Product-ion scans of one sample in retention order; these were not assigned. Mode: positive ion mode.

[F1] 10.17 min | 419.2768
419.277 / 100;
171.060 / 10;
399.149 / 7;
155.060 / 6;
401.949 / 6;
141.010 / 6;
293.134 / 6;
201.124 / 6;
391.051 / 6;
355.426 / 5;
288.921 / 5;
294.134 / 5;
321.135 / 5;
299.989 / 5;
401.180 / 5;
312.939 / 4;
283.256 / 4;
315.804 / 4;
355.183 / 4;
112.036 / 4;
223.144 / 4;
331.221 / 4

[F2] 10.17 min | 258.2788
258.277 / 100;
193.102 / 15;
241.273 / 14;
216.016 / 13;
186.022 / 13;
201.051 / 11;
149.042 / 10;
135.001 / 10;
214.125 / 10;
236.086 / 9;
243.011 / 9;
256.302 / 9;
219.128 / 8;
223.073 / 8;
245.911 / 7;
256.257 / 6;
167.148 / 5

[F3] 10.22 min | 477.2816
477.279 / 100;
219.903 / 21;
395.844 / 20;
198.965 / 19;
432.308 / 19;
211.966 / 19;
421.056 / 19;
141.019 / 18;
309.225 / 18;
475.315 / 18;
277.895 / 18;
412.940 / 17;
419.282 / 17;
451.895 / 16;
127.004 / 16;
437.296 / 16;
403.927 / 16;
370.869 / 15;
136.005 / 14;
474.343 / 14;
475.328 / 14;
165.910 / 14

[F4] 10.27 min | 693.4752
693.476 / 100;
385.182 / 14;
393.333 / 12;
562.229 / 12;
670.300 / 12;
343.857 / 11;
495.082 / 11;
691.393 / 11;
345.238 / 10;
656.240 / 10;
559.090 / 10;
691.451 / 9;
521.136 / 9;
575.224 / 9;
606.041 / 9;
632.202 / 9;
467.194 / 9;
688.236 / 9;
184.075 / 9;
392.303 / 9;
648.869 / 9;
158.965 / 8

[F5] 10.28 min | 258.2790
258.277 / 100;
251.046 / 24;
175.141 / 22;
256.299 / 22;
203.087 / 21;
210.887 / 21;
185.133 / 20;
200.921 / 19;
249.909 / 17;
224.117 / 16;
154.934 / 15;
225.092 / 15;
214.923 / 14;
235.164 / 14;
217.992 / 12;
142.995 / 12;
236.126 / 10

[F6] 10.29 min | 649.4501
649.450 / 100;
524.408 / 10;
498.138 / 9;
396.799 / 9;
175.027 / 8;
401.957 / 8;
558.841 / 8;
581.753 / 8;
348.983 / 7;
646.534 / 7;
441.895 / 7;
578.848 / 7;
606.992 / 7;
332.929 / 7;
473.180 / 7;
288.120 / 7;
415.277 / 7;
642.547 / 7;
422.270 / 6;
344.019 / 6;
453.801 / 6;
512.310 / 6

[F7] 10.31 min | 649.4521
649.450 / 100;
298.945 / 16;
501.596 / 13;
350.062 / 10;
445.097 / 10;
590.469 / 10;
294.861 / 10;
570.151 / 10;
441.297 / 10;
366.082 / 9;
549.322 / 9;
218.948 / 8;
308.959 / 8;
624.017 / 8;
209.073 / 8;
634.481 / 8;
135.004 / 8;
339.032 / 8;
449.175 / 8;
409.929 / 8;
426.896 / 7;
439.163 / 7

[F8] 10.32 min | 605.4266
605.418 / 100;
213.159 / 9;
496.838 / 8;
595.952 / 8;
367.000 / 8;
303.221 / 8;
317.121 / 7;
513.125 / 7;
510.348 / 7;
252.888 / 7;
367.180 / 6;
391.819 / 6;
566.842 / 6;
327.223 / 6;
603.804 / 6;
459.137 / 6;
107.965 / 5;
603.198 / 5;
194.948 / 5;
500.023 / 5;
598.758 / 5;
308.130 / 5

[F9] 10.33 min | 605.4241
605.423 / 100;
134.923 / 8;
603.286 / 7;
242.887 / 7;
127.072 / 7;
585.234 / 7;
402.864 / 6;
307.254 / 6;
348.957 / 6;
587.928 / 6;
452.873 / 6;
409.691 / 5;
501.819 / 5;
540.925 / 5;
581.110 / 5;
211.905 / 5;
552.975 / 5;
458.839 / 5;
478.833 / 5;
601.532 / 5;
603.487 / 4;
573.183 / 4

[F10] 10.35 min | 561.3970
561.396 / 100;
478.990 / 14;
477.406 / 13;
385.182 / 12;
162.942 / 11;
244.954 / 11;
519.035 / 11;
361.186 / 11;
279.913 / 10;
559.288 / 10;
334.820 / 10;
357.128 / 10;
457.361 / 10;
461.897 / 10;
364.849 / 10;
448.804 / 9;
173.074 / 9;
493.830 / 9;
418.911 / 9;
311.265 / 8;
431.861 / 8;
524.253 / 8

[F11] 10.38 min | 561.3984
561.393 / 100;
437.896 / 15;
301.715 / 13;
327.108 / 12;
268.947 / 11;
407.201 / 11;
491.895 / 11;
279.187 / 11;
274.910 / 10;
517.037 / 10;
302.981 / 9;
431.195 / 9;
521.145 / 9;
301.210 / 9;
512.868 / 9;
479.225 / 8;
447.784 / 8;
494.927 / 8;
501.136 / 8;
519.143 / 8;
480.900 / 8;
192.864 / 8

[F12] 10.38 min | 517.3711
517.368 / 100;
256.908 / 18;
327.108 / 18;
288.995 / 15;
200.963 / 14;
311.040 / 12;
457.182 / 11;
515.084 / 11;
134.997 / 11;
490.845 / 11;
235.952 / 10;
462.992 / 10;
464.235 / 10;
254.981 / 10;
270.981 / 10;
280.996 / 10;
324.930 / 9;
479.055 / 9;
324.206 / 9;
380.901 / 9;
325.206 / 9;
510.820 / 9

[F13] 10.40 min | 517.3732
517.369 / 100;
410.852 / 13;
477.215 / 12;
343.138 / 12;
283.946 / 10;
134.997 / 10;
471.929 / 10;
480.782 / 9;
307.013 / 9;
425.236 / 9;
392.884 / 9;
495.743 / 9;
136.123 / 9;
494.410 / 8;
433.169 / 8;
470.029 / 8;
515.355 / 8;
465.183 / 8;
449.820 / 8;
505.669 / 8;
381.084 / 7;
492.844 / 7

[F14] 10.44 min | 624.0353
622.029 / 100;
540.006 / 10;
393.968 / 7;
475.992 / 6;
477.989 / 5;
415.974 / 5;
351.960 / 4;
624.031 / 4;
289.941 / 3;
455.989 / 3;
269.934 / 3;
331.951 / 3;
541.014 / 2;
558.016 / 2;
414.953 / 2;
292.919 / 2;
206.975 / 2;
334.943 / 2;
354.943 / 2;
274.929 / 2;
413.977 / 2;
353.957 / 2

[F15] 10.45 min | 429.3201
429.319 / 100;
407.200 / 14;
421.166 / 12;
150.031 / 10;
357.801 / 10;
295.904 / 10;
412.164 / 10;
292.188 / 9;
225.902 / 9;
212.932 / 9;
331.210 / 8;
391.256 / 8;
427.304 / 8;
223.209 / 8;
383.305 / 8;
427.175 / 8;
166.054 / 8;
384.885 / 8;
134.999 / 7;
260.891 / 7;
405.953 / 7;
174.985 / 7

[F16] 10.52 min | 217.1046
217.105 / 100;
139.015 / 10;
162.973 / 9;
94.899 / 9;
157.109 / 9;
97.991 / 8;
151.983 / 8;
164.105 / 8;
128.984 / 7;
178.895 / 6;
192.097 / 6;
215.037 / 6

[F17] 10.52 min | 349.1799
349.176 / 100;
303.075 / 16;
311.936 / 14;
318.896 / 14;
243.160 / 13;
123.079 / 13;
148.017 / 13;
248.913 / 12;
227.869 / 11;
264.261 / 10;
306.933 / 10;
184.073 / 9;
325.925 / 6;
177.008 / 5

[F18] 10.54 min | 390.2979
390.301 / 100;
259.065 / 11;
339.002 / 11;
331.101 / 11;
194.937 / 9;
299.985 / 9;
320.101 / 9;
173.079 / 8;
380.765 / 8;
241.029 / 8;
175.004 / 8;
349.017 / 8;
347.053 / 8;
370.218 / 8;
299.080 / 8;
388.254 / 8;
350.033 / 8;
353.122 / 7;
262.837 / 6;
343.237 / 6;
360.015 / 6;
210.916 / 6

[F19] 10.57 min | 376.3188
376.318 / 100;
333.183 / 12;
358.747 / 11;
309.204 / 11;
201.887 / 10;
314.924 / 10;
313.118 / 10;
314.235 / 9;
290.011 / 9;
374.299 / 8;
285.134 / 8;
357.060 / 8;
357.143 / 7;
222.956 / 7;
262.843 / 7;
112.922 / 6;
374.184 / 6;
323.310 / 6;
370.999 / 5;
311.142 / 4

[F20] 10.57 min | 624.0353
622.030 / 100;
540.007 / 15;
393.969 / 7;
477.991 / 6;
558.013 / 6;
455.981 / 5;
475.993 / 5;
351.958 / 5;
331.952 / 4;
624.037 / 4;
541.012 / 3;
415.967 / 3;
413.973 / 3;
373.967 / 2;
227.986 / 2;
247.928 / 2;
287.944 / 2;
246.920 / 2;
414.966 / 2;
333.950 / 2;
457.986 / 2;
270.003 / 2

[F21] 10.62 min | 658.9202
658.922 / 100;
656.325 / 83;
361.277 / 79;
188.104 / 73;
618.886 / 73;
611.861 / 71;
416.881 / 69;
576.169 / 64;
226.947 / 63;
574.160 / 62;
361.936 / 58;
135.001 / 57;
220.940 / 57;
533.071 / 56;
527.265 / 54;
640.158 / 54;
409.325 / 53;
649.690 / 53;
623.196 / 52;
351.195 / 51;
590.943 / 51;
595.019 / 51

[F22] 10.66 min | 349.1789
349.177 / 100;
333.279 / 21;
334.281 / 16;
302.071 / 14;
233.190 / 13;
231.216 / 13;
250.104 / 13;
215.104 / 12;
263.250 / 12;
245.184 / 11;
242.825 / 10;
301.048 / 10;
184.081 / 10;
233.023 / 10;
277.040 / 10;
249.092 / 10;
262.253 / 10;
347.260 / 10;
251.981 / 10;
325.002 / 8;
281.907 / 8;
218.954 / 7

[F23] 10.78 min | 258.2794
258.277 / 100;
200.929 / 28;
215.927 / 25;
222.980 / 25;
234.965 / 24;
117.071 / 22;
233.151 / 21;
126.104 / 21;
219.980 / 20;
156.890 / 20;
203.017 / 19;
187.142 / 18;
185.106 / 18;
149.048 / 16;
181.155 / 13;
219.042 / 13;
240.267 / 13;
177.106 / 11

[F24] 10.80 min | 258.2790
258.280 / 100;
87.947 / 31;
244.123 / 27;
176.154 / 24;
189.910 / 20;
134.944 / 20;
183.115 / 19;
255.936 / 18;
149.043 / 17;
221.103 / 17;
219.945 / 15;
236.769 / 15;
110.972 / 13;
112.920 / 11

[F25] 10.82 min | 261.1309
261.128 / 100;
259.277 / 10;
241.181 / 7;
164.978 / 6;
222.185 / 6;
221.950 / 5;
259.117 / 5;
177.079 / 5;
135.001 / 5;
245.116 / 4;
204.135 / 4;
206.054 / 4;
241.267 / 4;
227.038 / 4;
150.856 / 3;
197.100 / 3

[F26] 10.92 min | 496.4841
496.484 / 100;
325.317 / 96;
227.213 / 31;
184.164 / 16;
156.177 / 15;
242.887 / 15;
326.326 / 13;
217.100 / 13;
328.398 / 12;
370.256 / 12;
213.194 / 12;
287.937 / 12;
201.912 / 12;
214.200 / 11;
494.565 / 11;
471.821 / 11;
206.923 / 10;
228.214 / 10;
313.164 / 10;
467.853 / 10;
435.289 / 10;
135.004 / 9

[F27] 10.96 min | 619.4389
540.001 / 100;
475.990 / 60;
477.989 / 52;
619.438 / 44;
393.968 / 41;
455.987 / 34;
415.967 / 33;
331.949 / 31;
395.962 / 27;
329.955 / 25;
413.977 / 25;
352.945 / 22;
391.969 / 20;
351.961 / 19;
353.959 / 19;
289.942 / 18;
247.934 / 18;
333.946 / 18;
541.008 / 17;
291.940 / 17;
478.987 / 16;
558.015 / 16

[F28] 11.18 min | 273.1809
273.177 / 100;
230.218 / 39;
168.096 / 23;
271.202 / 16;
161.131 / 15;
197.139 / 15;
97.103 / 14;
105.065 / 13;
233.120 / 12;
167.084 / 12;
212.212 / 12;
271.329 / 12;
140.118 / 11;
94.071 / 10;
117.934 / 10;
225.224 / 10;
155.082 / 9;
248.227 / 8;
106.084 / 8;
153.123 / 8;
145.099 / 7;
257.224 / 7

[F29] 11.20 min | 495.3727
267.163 / 100;
303.184 / 84;
285.171 / 75;
268.171 / 33;
380.305 / 33;
371.294 / 32;
229.211 / 31;
371.806 / 23;
380.803 / 22;
286.170 / 21;
304.189 / 20;
362.797 / 20;
266.707 / 20;
275.202 / 19;
495.367 / 17;
247.224 / 15;
284.208 / 15;
275.707 / 15;
372.300 / 15;
380.342 / 15;
257.193 / 13;
323.193 / 12

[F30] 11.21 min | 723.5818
374.301 / 100;
303.182 / 20;
375.305 / 12;
267.163 / 10;
495.374 / 9;
285.173 / 8;
513.383 / 7;
514.381 / 4;
286.167 / 3;
304.187 / 3;
375.024 / 3;
505.360 / 3;
385.264 / 2;
433.157 / 2;
502.510 / 2;
496.377 / 2;
284.933 / 2;
413.110 / 2;
480.354 / 2;
495.056 / 2;
523.338 / 2;
665.948 / 2

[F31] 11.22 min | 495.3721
285.171 / 100;
303.184 / 80;
267.164 / 71;
371.299 / 67;
229.216 / 53;
380.301 / 38;
304.182 / 28;
371.790 / 28;
286.174 / 26;
495.371 / 23;
266.201 / 22;
275.206 / 20;
230.206 / 17;
257.192 / 16;
268.162 / 14;
322.202 / 14;
248.191 / 13;
266.703 / 12;
289.720 / 12;
383.314 / 12;
409.285 / 12;
371.073 / 12

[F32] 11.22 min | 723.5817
374.303 / 100;
267.161 / 30;
285.176 / 21;
303.178 / 15;
375.308 / 15;
304.190 / 10;
495.368 / 9;
496.372 / 8;
268.162 / 8;
315.970 / 6;
376.306 / 6;
479.108 / 6;
286.182 / 6;
424.769 / 6;
422.131 / 6;
601.518 / 6;
260.994 / 6;
363.137 / 6;
663.357 / 5;
585.335 / 5;
321.199 / 5;
579.538 / 5

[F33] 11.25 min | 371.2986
303.180 / 100;
314.045 / 90;
284.138 / 69;
330.171 / 61;
171.948 / 60;
109.096 / 55;
285.170 / 52;
314.127 / 51;
238.924 / 50;
286.171 / 50;
369.338 / 50;
155.080 / 49;
335.152 / 47;
122.953 / 46;
288.130 / 46;
315.101 / 46;
159.966 / 45;
313.210 / 45;
270.972 / 44;
230.219 / 43;
295.299 / 43;
145.099 / 42

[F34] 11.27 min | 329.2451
329.246 / 100;
286.311 / 21;
194.077 / 15;
290.795 / 15;
207.101 / 13;
287.310 / 11;
327.202 / 11;
219.090 / 11;
288.313 / 10;
303.131 / 10;
273.178 / 9;
305.179 / 8;
268.295 / 8;
234.895 / 7;
216.080 / 7

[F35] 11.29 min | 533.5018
278.244 / 100;
279.248 / 24;
280.248 / 13;
303.193 / 10;
228.203 / 7;
294.865 / 6;
366.913 / 5;
279.093 / 5;
531.359 / 5;
463.858 / 5;
493.079 / 5;
260.872 / 5;
222.226 / 4;
364.892 / 4;
487.126 / 4;
506.946 / 4;
531.313 / 4;
281.250 / 4;
248.032 / 4;
216.069 / 4;
243.939 / 4;
353.999 / 4

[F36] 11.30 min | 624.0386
622.029 / 100;
540.005 / 11;
477.990 / 9;
393.973 / 7;
475.987 / 7;
455.988 / 7;
558.011 / 5;
351.964 / 5;
331.952 / 4;
413.979 / 4;
248.978 / 4;
333.949 / 4;
457.981 / 3;
415.976 / 3;
414.975 / 3;
373.963 / 3;
416.960 / 3;
287.943 / 3;
247.932 / 3;
292.922 / 3;
312.946 / 2;
478.990 / 2

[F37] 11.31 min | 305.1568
305.156 / 100;
217.198 / 13;
156.090 / 12;
303.229 / 12;
263.199 / 11;
238.874 / 11;
129.065 / 11;
290.262 / 10;
283.055 / 10;
277.915 / 10;
158.925 / 9;
263.085 / 9;
294.236 / 9;
303.131 / 9;
105.071 / 5

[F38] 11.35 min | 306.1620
281.134 / 100;
263.126 / 55;
190.165 / 36;
264.964 / 34;
255.929 / 33;
215.174 / 31;
287.229 / 31;
304.293 / 30;
286.238 / 29;
118.917 / 28;
267.015 / 28;
293.206 / 26;
179.183 / 25;
252.898 / 24;
257.875 / 23;
121.100 / 22;
154.936 / 19;
290.249 / 18;
176.164 / 17;
282.904 / 15;
288.241 / 15

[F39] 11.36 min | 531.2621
531.258 / 100;
487.294 / 13;
414.738 / 9;
376.174 / 9;
488.284 / 8;
529.530 / 8;
515.220 / 7;
488.331 / 7;
431.234 / 7;
257.904 / 6;
513.153 / 6;
264.977 / 6;
134.025 / 6;
200.949 / 6;
377.182 / 6;
529.191 / 6;
462.800 / 6;
463.219 / 6;
489.307 / 6;
432.230 / 6;
499.712 / 6;
511.108 / 6

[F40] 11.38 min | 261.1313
261.130 / 100;
203.141 / 14;
259.283 / 12;
236.959 / 6;
242.096 / 6;
257.888 / 5;
237.032 / 5;
220.872 / 4;
245.234 / 4;
259.082 / 4;
246.192 / 3;
259.114 / 3;
259.239 / 3;
258.832 / 3;
219.143 / 2

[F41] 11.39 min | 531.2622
531.260 / 100;
487.304 / 14;
320.116 / 9;
488.301 / 7;
489.299 / 7;
394.025 / 6;
353.269 / 5;
432.231 / 5;
319.115 / 5;
263.050 / 5;
501.057 / 5;
378.334 / 5;
167.991 / 5;
466.915 / 5;
450.513 / 5;
340.856 / 4;
357.320 / 4;
314.095 / 4;
323.347 / 4;
485.928 / 4;
450.944 / 4;
281.066 / 4

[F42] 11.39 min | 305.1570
281.135 / 100;
290.140 / 75;
305.157 / 59;
293.148 / 38;
272.130 / 32;
290.191 / 22;
265.077 / 19;
290.881 / 18;
135.117 / 16;
275.122 / 16;
263.121 / 15;
302.158 / 15;
264.132 / 15;
300.989 / 15;
94.073 / 15;
154.944 / 14;
282.232 / 14;
283.118 / 13;
290.758 / 13;
287.035 / 13;
149.128 / 13;
293.124 / 12

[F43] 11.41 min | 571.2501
531.259 / 100;
571.250 / 31;
532.261 / 25;
562.262 / 13;
543.259 / 11;
308.071 / 9;
510.276 / 9;
525.245 / 8;
533.262 / 8;
526.253 / 7;
509.272 / 7;
120.981 / 7;
394.092 / 7;
215.142 / 6;
326.860 / 6;
431.126 / 6;
547.402 / 6;
569.435 / 6;
422.270 / 6;
462.680 / 5;
487.456 / 5;
475.195 / 5

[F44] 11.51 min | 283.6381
111.081 / 100;
156.890 / 91;
211.095 / 84;
275.112 / 76;
142.120 / 70;
267.272 / 69;
145.107 / 67;
268.057 / 65;
116.106 / 60;
214.166 / 60;
248.232 / 60;
160.987 / 57;
282.105 / 56;
133.020 / 54;
281.129 / 49;
208.179 / 46;
266.252 / 41

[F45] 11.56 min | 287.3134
287.315 / 100;
283.279 / 17;
177.130 / 17;
183.113 / 16;
133.096 / 16;
265.895 / 16;
246.898 / 14;
268.266 / 14;
135.112 / 14;
268.298 / 13;
197.055 / 13;
269.218 / 13;
225.003 / 12;
204.861 / 11;
285.292 / 11;
220.940 / 10;
260.924 / 10;
244.919 / 9;
101.059 / 8

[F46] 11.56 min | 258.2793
258.277 / 100;
256.261 / 26;
232.055 / 21;
174.901 / 20;
226.145 / 18;
190.852 / 18;
200.955 / 18;
214.151 / 17;
236.907 / 16;
240.264 / 15;
160.992 / 10

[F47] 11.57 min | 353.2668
353.266 / 100;
335.295 / 88;
137.095 / 24;
183.145 / 20;
139.107 / 20;
290.123 / 20;
317.303 / 19;
186.087 / 19;
314.342 / 18;
260.937 / 18;
265.210 / 18;
97.068 / 17;
196.065 / 16;
251.198 / 16;
177.164 / 15;
331.308 / 15;
97.101 / 15;
295.289 / 15;
332.305 / 15;
279.221 / 15;
313.203 / 15;
111.109 / 14

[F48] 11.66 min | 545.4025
545.403 / 100;
249.010 / 18;
250.898 / 17;
286.824 / 15;
396.854 / 12;
436.801 / 12;
476.771 / 12;
265.963 / 11;
430.832 / 11;
262.121 / 11;
431.227 / 10;
168.931 / 10;
457.238 / 10;
517.155 / 10;
135.006 / 10;
477.954 / 10;
216.915 / 9;
364.929 / 9;
446.854 / 9;
224.901 / 9;
226.858 / 9;
320.109 / 9

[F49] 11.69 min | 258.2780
258.280 / 100;
142.973 / 38;
148.116 / 38;
194.119 / 35;
256.261 / 28;
164.182 / 27;
215.134 / 23;
219.107 / 20;
202.201 / 17;
105.069 / 14

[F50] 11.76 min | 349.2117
349.208 / 100;
209.119 / 14;
95.057 / 13;
97.999 / 12;
166.056 / 12;
107.076 / 11;
305.266 / 11;
263.105 / 11;
331.384 / 10;
347.350 / 10;
281.908 / 10;
330.262 / 10;
309.220 / 10;
347.157 / 10;
209.039 / 9;
185.073 / 9;
301.038 / 9;
320.141 / 9;
328.239 / 8;
238.964 / 7;
288.140 / 6;
347.264 / 6

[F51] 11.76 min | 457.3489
457.348 / 100;
423.277 / 12;
154.964 / 11;
431.047 / 11;
367.249 / 10;
445.841 / 10;
363.338 / 9;
251.091 / 9;
349.196 / 9;
373.907 / 9;
401.169 / 9;
434.704 / 9;
243.949 / 8;
417.206 / 8;
426.333 / 8;
357.945 / 8;
382.180 / 7;
455.333 / 7;
133.984 / 7;
223.052 / 6;
414.256 / 6;
264.275 / 6

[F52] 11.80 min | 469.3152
469.313 / 100;
466.525 / 8;
174.005 / 7;
428.159 / 7;
200.949 / 7;
362.993 / 7;
395.864 / 7;
427.316 / 6;
318.214 / 6;
447.851 / 6;
325.968 / 6;
336.844 / 6;
467.797 / 6;
334.168 / 6;
135.004 / 6;
353.205 / 5;
246.898 / 5;
467.259 / 5;
268.889 / 5;
449.466 / 5;
252.082 / 5;
424.293 / 5

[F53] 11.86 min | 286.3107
286.310 / 100;
284.295 / 11;
207.207 / 7;
269.228 / 7;
216.060 / 7;
217.150 / 7;
267.165 / 6;
225.128 / 6;
178.888 / 6;
245.091 / 6;
247.897 / 6;
284.332 / 6;
241.137 / 5;
279.906 / 5;
257.131 / 5;
233.111 / 4;
247.236 / 4;
270.297 / 4;
147.118 / 4;
163.143 / 3

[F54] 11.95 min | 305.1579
305.154 / 100;
303.224 / 11;
303.142 / 10;
230.841 / 10;
156.892 / 9;
301.138 / 7;
137.130 / 4

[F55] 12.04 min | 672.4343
672.431 / 100;
669.952 / 9;
265.966 / 8;
200.952 / 8;
619.605 / 8;
331.090 / 7;
490.907 / 7;
184.073 / 7;
410.860 / 7;
172.112 / 7;
328.081 / 7;
504.837 / 7;
398.867 / 7;
139.018 / 7;
432.851 / 7;
636.769 / 7;
669.644 / 6;
670.574 / 6;
445.324 / 6;
647.091 / 6;
325.278 / 6;
369.277 / 6

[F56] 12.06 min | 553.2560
553.258 / 100;
419.164 / 12;
510.006 / 12;
550.620 / 11;
320.950 / 11;
167.102 / 11;
131.083 / 10;
438.821 / 10;
241.162 / 10;
311.293 / 10;
382.274 / 9;
382.753 / 9;
264.265 / 8;
366.780 / 8;
551.636 / 8;
332.936 / 8;
510.280 / 8;
453.259 / 8;
398.891 / 7;
511.288 / 7;
551.618 / 7;
420.191 / 6

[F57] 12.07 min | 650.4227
650.419 / 100;
306.954 / 13;
315.935 / 12;
289.009 / 11;
256.972 / 11;
325.212 / 11;
376.818 / 11;
599.528 / 11;
454.879 / 11;
538.932 / 10;
486.007 / 10;
485.902 / 9;
648.449 / 9;
565.802 / 9;
648.646 / 9;
330.269 / 8;
557.125 / 8;
264.258 / 8;
265.264 / 8;
592.963 / 8;
556.825 / 8;
647.445 / 8

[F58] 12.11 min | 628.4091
628.410 / 100;
221.139 / 5;
584.570 / 5;
177.111 / 5;
580.813 / 5;
135.002 / 5;
226.957 / 5;
389.059 / 4;
443.918 / 4;
625.918 / 4;
265.165 / 4;
531.272 / 4;
561.319 / 4;
301.957 / 4;
324.898 / 4;
287.968 / 4;
548.707 / 4;
252.888 / 4;
556.877 / 4;
358.318 / 3;
582.820 / 3;
505.790 / 3

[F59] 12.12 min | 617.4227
617.426 / 100;
232.125 / 90;
220.923 / 59;
350.950 / 59;
413.985 / 59;
426.313 / 56;
539.991 / 55;
323.247 / 54;
367.768 / 51;
175.950 / 50;
304.977 / 50;
430.209 / 50;
399.185 / 48;
306.937 / 47;
254.994 / 46;
395.223 / 43;
467.905 / 43;
437.871 / 42;
476.198 / 42;
221.136 / 41;
182.018 / 41;
325.203 / 40

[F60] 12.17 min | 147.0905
135.104 / 100;
134.095 / 49;
120.081 / 33;
147.090 / 20;
127.885 / 20;
133.960 / 17;
131.058 / 14;
124.012 / 14;
123.964 / 14;
133.087 / 14;
136.102 / 14;
135.870 / 12;
105.953 / 10;
121.968 / 10

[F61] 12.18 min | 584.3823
584.382 / 100;
190.127 / 10;
177.111 / 7;
166.085 / 7;
194.926 / 7;
128.957 / 7;
251.097 / 7;
564.524 / 6;
566.464 / 6;
496.887 / 6;
271.982 / 6;
581.389 / 6;
184.076 / 6;
548.073 / 6;
179.141 / 5;
227.200 / 5;
507.439 / 5;
357.343 / 5;
540.778 / 5;
582.397 / 5;
368.314 / 5;
582.445 / 5

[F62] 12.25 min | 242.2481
242.247 / 100;
240.197 / 14;
152.951 / 13;
149.067 / 11;
184.100 / 10;
200.199 / 8;
204.141 / 6

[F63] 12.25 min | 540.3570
540.354 / 100;
226.954 / 19;
189.157 / 9;
233.075 / 9;
537.576 / 9;
282.289 / 9;
390.792 / 9;
336.917 / 9;
345.146 / 8;
493.529 / 8;
299.321 / 7;
404.933 / 7;
520.437 / 7;
538.775 / 7;
149.130 / 7;
283.323 / 7;
284.295 / 7;
529.369 / 7;
210.922 / 7;
231.149 / 7;
472.903 / 7;
474.939 / 7

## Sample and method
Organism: Streptococcus oralis
Mass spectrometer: maXis
Material: biofilm extract
Data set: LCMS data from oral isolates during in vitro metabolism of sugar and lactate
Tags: oral bacteria
